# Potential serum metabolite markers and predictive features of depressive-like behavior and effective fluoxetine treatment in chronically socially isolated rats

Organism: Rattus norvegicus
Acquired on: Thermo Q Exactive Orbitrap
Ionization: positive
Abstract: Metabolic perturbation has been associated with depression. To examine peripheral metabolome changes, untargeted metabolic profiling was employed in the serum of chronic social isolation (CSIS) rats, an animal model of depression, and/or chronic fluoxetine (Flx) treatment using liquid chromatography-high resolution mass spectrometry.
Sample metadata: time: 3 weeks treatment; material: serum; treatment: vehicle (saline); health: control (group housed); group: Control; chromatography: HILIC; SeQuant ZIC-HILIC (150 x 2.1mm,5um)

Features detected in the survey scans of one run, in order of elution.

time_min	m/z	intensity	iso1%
15.76	129.1020	2.0e5	-
15.76	170.1284	1.4e5	-
15.76	171.1124	6.7e4	-
15.76	153.1019	6.4e4	-
15.76	172.1077	2.8e4	-
15.76	189.1240	2.6e4	-
15.76	71.0127	2.1e4	-
15.81	196.1052	6.4e4	-
15.81	213.1595	2.1e4	-
15.81	83.0442	1.9e4	-
15.87	203.1386	8.8e5	-
15.87	205.1178	2.0e5	-
15.87	299.1338	8.8e4	-
15.87	170.0842	8.7e4	-
15.87	205.1543	7.8e4	-
15.87	232.1285	7.7e4	-
15.87	164.9203	5.7e4	-
15.87	178.0705	5.6e4	-
15.87	272.1597	4.6e4	-
15.87	228.2317	3.9e4	-
15.87	170.0816	3.9e4	-
15.87	140.1067	3.3e4	-
15.87	520.5071	2.8e4	-
15.87	388.3409	2.7e4	-
15.87	307.1603	2.7e4	-
15.87	139.1227	2.0e4	-
15.92	276.1547	1.1e6	12
15.92	192.0739	8.2e5	7
15.92	204.1339	2.9e5	-
15.92	109.0758	1.6e5	-
15.92	214.0558	1.5e5	-
15.92	171.0896	1.3e5	-
15.92	144.1129	1.2e5	-
15.92	298.1365	1.1e5	-
15.92	211.1159	9.1e4	-
15.92	126.1023	8.5e4	-
15.92	190.1314	5.9e4	-
15.92	89.0789	4.7e4	-
15.92	140.0815	2.0e4	-
15.97	256.1748	2.7e4	-
